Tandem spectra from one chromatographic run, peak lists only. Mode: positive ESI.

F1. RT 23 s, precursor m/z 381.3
202.1:100 321.1:15 350.5:4 351.1:4 352.3:3 354.2:3 360.1:4 360.9:6 362.2:15 363.1:28 364.2:24 365.2:4 366.1:7 371.3:5 371.9:11

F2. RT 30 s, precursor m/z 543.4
363.1:23 381.2:47 453.1:32 482.2:59 483.2:100 484.2:39 498.2:18 499.3:9 502.2:10 512.1:53 513.0:23 513.9:27 520.1:16 524.2:76 525.3:88 526.3:34 533.5:42 534.2:10

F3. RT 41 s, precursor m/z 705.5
525.2:23 543.3:49 544.3:11 585.3:17 586.3:9 615.5:11 630.0:9 630.8:17 631.8:10 644.1:46 645.2:100 646.3:35 659.0:11 660.2:17 674.0:24 686.1:35 687.2:73 688.3:37

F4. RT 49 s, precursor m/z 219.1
128.8:4 158.9:33 173.0:4 175.0:32 177.0:20 178.0:8 189.0:18 190.1:4 191.0:21 200.1:30 201.0:100 202.1:19 203.2:4 210.1:9

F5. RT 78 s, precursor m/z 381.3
202.1:100 321.1:19 336.2:7 337.3:5 338.3:3 350.1:3 351.2:23 352.3:10 354.0:4 360.2:8 362.3:19 363.2:35 364.2:25 367.4:4 371.2:7 372.0:40 373.0:23

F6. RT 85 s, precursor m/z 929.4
839.2:13 839.9:30 845.3:12 846.3:13 870.0:19 883.5:12 897.8:18 898.6:31 900.7:28 905.5:13 906.7:100 907.6:81 909.9:16 910.6:14 911.3:26 912.2:54 913.1:52 914.1:14

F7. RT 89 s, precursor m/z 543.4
321.1:15 381.2:29 453.2:27 453.8:17 462.3:15 482.0:29 483.2:100 484.2:34 485.2:10 498.1:42 512.2:41 512.7:20 513.2:23 514.0:42 524.2:57 525.2:84 526.2:43 533.2:33

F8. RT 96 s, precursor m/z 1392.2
1270.7:5 1320.1:10 1331.0:9 1350.9:8 1351.8:10 1353.0:6 1359.4:28 1360.3:22 1361.1:6 1366.9:22 1367.8:94 1368.6:100 1369.5:40 1370.8:29 1371.6:18 1372.5:6 1374.7:31 1375.3:16

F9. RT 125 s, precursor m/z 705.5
543.1:12 622.6:18 624.0:24 624.8:19 644.2:67 645.2:100 646.3:49 659.0:11 660.4:24 665.9:15 674.3:58 675.1:48 675.7:14 676.2:12 686.4:43 687.0:11 687.5:29 688.4:28

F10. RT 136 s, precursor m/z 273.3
155.9:100 191.1:13 242.2:8 254.0:5 255.0:8 255.9:6 263.0:15 263.6:4

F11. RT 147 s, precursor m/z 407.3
245.1:19 257.2:3 287.1:39 317.1:4 329.1:28 347.0:100 348.1:6 364.9:20 376.2:4 377.1:4 388.1:7 389.1:45 390.2:16 392.9:3 398.0:5

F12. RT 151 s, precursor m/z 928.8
839.2:9 840.0:24 846.0:9 867.3:27 868.0:17 868.5:22 869.4:27 884.9:8 897.1:7 898.6:11 907.0:100 907.8:18 908.8:15 909.6:47 910.3:9 912.3:46 913.2:19 916.0:9

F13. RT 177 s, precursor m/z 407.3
245.0:12 257.0:6 275.2:4 287.1:39 288.2:3 317.1:10 329.1:32 330.1:9 347.0:100 348.1:12 365.0:17 377.2:5 389.1:47 390.2:13 397.3:6 398.4:11

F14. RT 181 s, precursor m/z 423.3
261.1:13 303.1:10 321.1:6 333.0:17 345.1:34 363.1:100 364.1:18 380.9:21 392.2:6 393.2:12 393.8:6 394.3:6 404.1:5 405.2:39 406.3:5 407.1:4 414.5:4

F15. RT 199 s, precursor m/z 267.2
135.9:4 225.0:6 226.0:5 237.1:4 239.1:3 248.2:11 249.1:59 250.1:29 251.1:100 252.1:23 253.0:20 257.2:5 257.7:5

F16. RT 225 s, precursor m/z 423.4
261.1:11 303.1:7 321.0:6 333.1:11 345.1:32 363.1:100 364.1:11 380.6:13 381.1:8 393.2:12 405.0:35 406.2:7

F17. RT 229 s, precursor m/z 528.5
185.0:3 347.1:100 348.2:12 365.2:79 366.2:11 407.2:6 408.2:5 437.2:4 467.2:75 468.2:17 469.2:4 497.2:3 509.2:29 510.4:8

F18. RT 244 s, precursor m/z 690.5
347.3:13 365.3:22 423.1:5 509.3:63 510.3:13 527.2:76 528.4:15 529.3:5 569.3:4 599.4:5 629.3:100 630.3:24 631.4:7 671.4:22 672.5:11

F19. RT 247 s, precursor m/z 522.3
162.0:17 180.0:100 401.1:6 461.2:9 462.2:6 492.4:12 503.2:11 504.1:8 505.3:8

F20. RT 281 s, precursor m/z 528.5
347.1:100 348.1:15 349.2:3 365.1:82 366.2:11 407.3:5 437.3:3 467.2:78 468.3:18 469.3:3 509.2:29 510.2:7

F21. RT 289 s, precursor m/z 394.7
134.1:100 323.3:96 334.3:67 335.1:13 349.3:7 351.2:5 352.9:11 363.6:19 364.2:13 365.2:6 376.0:61 377.2:62

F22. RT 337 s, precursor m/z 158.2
74.0:4 98.9:46 111.0:3 112.0:20 112.9:58 114.0:100 115.0:10 130.0:11 131.0:3 132.0:8 139.0:4 140.0:13

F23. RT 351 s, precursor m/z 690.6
347.2:16 365.2:24 423.2:3 509.2:52 510.3:16 527.3:85 528.3:16 529.4:5 569.3:4 599.5:4 629.3:100 630.3:30 631.3:10 671.3:24 672.3:10 673.4:6

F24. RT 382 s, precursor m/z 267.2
248.2:6 249.1:54 250.1:27 250.9:100 252.1:21 253.1:9

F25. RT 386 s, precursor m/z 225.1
207.1:24 208.2:12 209.1:100 211.0:27

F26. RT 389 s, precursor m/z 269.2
250.0:5 251.1:11 252.0:16 253.1:100 254.0:25 255.1:10

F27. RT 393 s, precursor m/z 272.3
156.0:100 182.1:30 191.1:37 200.1:10 227.0:7 242.1:27 245.4:4 254.1:34 255.0:41 263.1:93 264.0:11

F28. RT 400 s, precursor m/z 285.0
267.1:14 268.2:12 268.9:100

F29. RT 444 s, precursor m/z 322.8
134.0:62 238.1:17 251.3:100 252.4:30 281.2:10 305.1:15

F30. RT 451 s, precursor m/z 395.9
134.1:100 135.1:13 282.4:4 283.2:5 322.4:31 323.4:69 324.3:20 337.5:4 377.3:7 383.8:3

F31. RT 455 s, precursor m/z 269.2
250.1:4 251.1:16 252.0:29 253.0:100 254.0:24 255.0:15 256.0:4

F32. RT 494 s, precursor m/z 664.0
551.4:23 607.4:100 608.5:40

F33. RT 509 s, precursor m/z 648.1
347.3:7 385.4:18 441.3:100 442.3:20 591.5:44 592.5:7 634.0:4

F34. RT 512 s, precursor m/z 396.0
134.1:96 135.0:38 283.3:10 323.4:37 324.3:100 377.4:24 378.2:3

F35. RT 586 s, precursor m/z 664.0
551.4:25 552.4:11 607.3:100 608.5:30

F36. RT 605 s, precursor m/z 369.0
180.0:30 207.1:12 230.1:12 257.1:37 297.3:5 350.2:100 351.2:44 352.1:29

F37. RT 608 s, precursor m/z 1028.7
687.4:5 705.4:14 849.4:20 867.4:50 969.5:100 1005.8:4 1009.6:3 1010.1:5 1010.8:4 1011.5:8

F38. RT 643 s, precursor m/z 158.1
69.9:4 73.9:12 75.0:3 98.8:13 111.0:5 111.9:23 112.8:58 113.9:100 115.0:15 130.0:9 132.0:37 140.0:10 140.9:5 142.0:4

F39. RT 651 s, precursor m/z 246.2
129.1:11 146.0:66 147.1:4 172.1:3 175.1:10 186.0:5 187.0:3 189.1:5 199.1:5 201.2:5 211.1:3 227.1:23 228.1:26 229.1:100 230.2:11

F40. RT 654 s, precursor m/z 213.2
153.0:5 166.0:4 167.0:5 171.0:18 184.1:4 185.1:22 194.1:10 195.0:100 196.0:64 197.1:14

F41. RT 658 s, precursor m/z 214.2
69.9:11 169.1:10 171.0:21 185.0:8 186.1:4 195.0:81 196.1:100 197.1:69

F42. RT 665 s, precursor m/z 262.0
147.1:3 148.0:6 182.1:19 190.9:7 201.1:25 203.0:7 221.0:7 226.1:6 233.1:15 234.1:11 235.0:7 243.1:66 244.1:100 245.1:40

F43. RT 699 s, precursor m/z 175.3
59.9:24 112.0:14 116.0:20 129.0:30 130.0:20 147.0:5 148.1:6 157.1:100 158.0:52 159.0:36

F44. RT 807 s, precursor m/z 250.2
202.1:4 203.1:21 204.0:100 205.1:12 206.1:4 209.0:5 222.1:4

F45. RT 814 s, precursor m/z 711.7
525.5:100 537.5:37 684.1:5 693.6:28 694.5:36 701.5:6

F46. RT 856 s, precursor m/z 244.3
183.0:11 185.1:10 203.0:8 217.1:6 226.1:45 227.0:100

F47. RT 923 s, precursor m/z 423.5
261.1:15 303.1:7 333.1:13 345.1:32 363.1:100 364.0:8 365.4:5 380.8:19 405.2:31 406.4:5

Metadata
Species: Bacillus subtilis PY79
MS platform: LTQ FT
Study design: A survey of about 40 microbial strains from around the world, each sampled directly from the culture by real-time flow-probe mass spectrometry. The runs differ mainly by species and strain, with no treatment design.
Strain: PY79
Material: microbial culture
Method: flow-probe liquid microjunction sampling, LTQ FT, MS1
Dataset: 40 Microbial Strains Worldwide Real-Time Metabolomics Using Flow-Probe Raw Thermo Files
